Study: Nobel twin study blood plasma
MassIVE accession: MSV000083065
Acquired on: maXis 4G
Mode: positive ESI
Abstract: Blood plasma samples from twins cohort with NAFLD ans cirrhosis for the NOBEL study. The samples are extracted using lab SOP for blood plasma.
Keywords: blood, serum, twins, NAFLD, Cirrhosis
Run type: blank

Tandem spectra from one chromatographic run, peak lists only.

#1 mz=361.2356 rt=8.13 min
S (over 50%) at m/z 361.2329.
M (10 to 50%) at m/z 163.0749	133.0341.
W (up to 10%) at m/z 359.2605	343.2159	339.0370	337.8958	326.2772	317.1256	313.9542	288.9103	279.1803	273.1787	267.2668	249.0888	220.9205	215.0243	214.0010	205.0754	202.1068	200.9592	197.0484	184.9227	183.0730	176.9908	174.9783	171.0850	164.0754	146.9945	105.0344.

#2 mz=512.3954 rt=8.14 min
S (over 50%) at m/z 512.3892	312.2899.
M (10 to 50%) at m/z 473.2009	412.3767	389.1736	380.1697	371.2466	313.2928	313.1288	256.2390	255.2348	233.0730	193.0483	177.1135	123.1191	102.0904	81.0713.
W (up to 10%) at m/z 463.7651	451.2444	447.1852	394.3564	392.8752	386.9464	366.9361	365.1361	357.0595	312.2465	307.1615	281.1065	237.1140	227.0590	224.9538	223.0089	211.2028	167.0295	118.0878.

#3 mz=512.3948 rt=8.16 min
S (over 50%) at m/z 512.3882	312.2904.
M (10 to 50%) at m/z 510.3620	314.2954	313.2943	312.8774	295.1236	272.2714	255.2341	255.2110	233.1896	219.0729	189.0446	123.1175	115.0371	85.0225	81.0745.
W (up to 10%) at m/z 509.2859	444.9434	444.2591	437.1284	416.8662	381.2312	380.7759	373.4413	363.8769	354.9878	295.0425	265.1522	255.8050	255.1865	238.9717	224.9229	123.0817	95.0727	80.9492.

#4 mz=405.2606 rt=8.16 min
S (over 50%) at m/z 405.2617.
M (10 to 50%) at m/z 403.3619	389.2803	376.3977	343.2038	340.2357	309.0592	283.2647	198.9671	188.9748	188.9241	163.0751	123.0785	83.0255.
W (up to 10%) at m/z 399.2651	376.9165	362.2083	352.9716	348.8773	341.8203	339.1623	336.1637	289.1878	267.0818	215.0600	191.2170	183.0333	174.9909	164.0753	163.0159	157.0194	143.0045	119.0928	104.0699	95.0870	85.0320.

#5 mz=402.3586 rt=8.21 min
S (over 50%) at m/z 402.3541	283.2609	163.0767.
M (10 to 50%) at m/z 392.4229	391.7683	389.2656	385.7910	384.2733	381.2681	371.7693	371.2462	356.2209	343.2034	341.1961	339.2254	315.2151	312.1585	294.2046	284.2646	276.9596	265.9921	262.8191	234.9480	216.9749	184.0748	161.0004	124.9991	99.9869	85.0294.
W (up to 10%) at m/z 370.7526	366.1338	341.2473	340.9373	293.2391	151.9157	125.0583.

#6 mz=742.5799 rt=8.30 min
S (over 50%) at m/z 184.0719.
M (10 to 50%) at m/z 742.5792	536.2743	185.0715.
W (up to 10%) at m/z 694.1152	620.3051	562.3199	553.2636	515.1943	451.2056	422.2294	399.1982	381.2198	373.2255	371.2053	359.0767	340.6670	292.1696	284.8596	267.1640	215.9820	207.0729	198.9568	193.0862	184.1913	154.0883	144.0636	140.0715	137.0567	130.0475	126.0074	119.0227	110.0674	85.1004	84.0454	83.0199.

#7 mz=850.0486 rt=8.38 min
S (over 50%) at m/z 807.9965.
M (10 to 50%) at m/z 850.0545	848.4610	834.6011	809.0209	778.1712	725.5531	643.3383	574.4975	573.4960	551.3274	494.7734	471.9771	444.7573	343.1515	269.1452	246.1159	185.0771	184.2038	184.0748	157.0851	152.8931	120.0840.
W (up to 10%) at m/z 689.0276	655.9504	593.2483	523.2156	502.3284	481.2061	380.1931	377.9402	348.1139	302.1611	256.9902	236.1390	146.0826.

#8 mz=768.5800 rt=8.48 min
S (over 50%) at m/z 184.0732.
M (10 to 50%) at m/z 768.5745	124.9990.
W (up to 10%) at m/z 766.9958	655.0774	600.6335	597.2200	583.1177	578.7895	506.3611	503.5052	502.7964	466.0918	435.2828	404.7355	376.1836	362.2637	350.2177	344.1877	335.8912	329.1741	241.0794	228.1747	207.0912	201.0391	195.1131	185.0817	166.0571	159.0899	148.9837	104.1071	86.0979.

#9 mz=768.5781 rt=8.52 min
S (over 50%) at m/z 184.0736.
W (up to 10%) at m/z 620.3374	612.7620	572.6013	508.1812	489.2365	232.8344	217.1148	185.0748	157.1326	98.9807	86.0956.

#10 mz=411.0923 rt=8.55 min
S (over 50%) at m/z 411.0949.
M (10 to 50%) at m/z 384.2740	380.2686	371.7671	371.2639	365.1454	355.2168	343.1992	342.1796	341.1764	337.2055	193.0880.
W (up to 10%) at m/z 408.7724	394.2379	393.2347	390.1350	389.2744	388.7529	383.8777	380.7732	359.9598	328.1888	308.9731	297.1595	291.9243	264.2686	239.2231	226.9316	223.1336	218.1273	131.0040	128.0618	118.9253	95.0837	94.0632	86.0983.

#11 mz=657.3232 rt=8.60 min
S (over 50%) at m/z 657.3243.
M (10 to 50%) at m/z 655.2394	642.4029	625.3300	601.2766	588.0186	583.2636	563.0030	558.4980	555.2189	541.8299	526.9813	450.3058	445.2190	391.2026	389.1958	382.8442	373.9620	373.1895	358.0792	346.1715	331.1493	329.1682	153.1227.
W (up to 10%) at m/z 596.9300	525.3845	478.3699	474.1663	390.2062	345.2282	330.9090	325.1569	317.1705	305.1281	290.1173	229.0304.

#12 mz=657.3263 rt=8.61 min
S (over 50%) at m/z 657.3287.
M (10 to 50%) at m/z 596.8459	583.2575	486.2661	479.2423	467.7300	448.2051	446.2233	403.1747	389.2023	363.6592	345.1718	332.8577	331.1602	298.8171	287.1247	263.1245	228.0861	214.1374	211.0652	184.0674	176.0289.
W (up to 10%) at m/z 629.3314	578.8699	571.9919	518.2400	478.8843	434.8556	421.3243	397.2650	308.9941	285.1442	250.9153	212.8460	197.0787	167.1097.
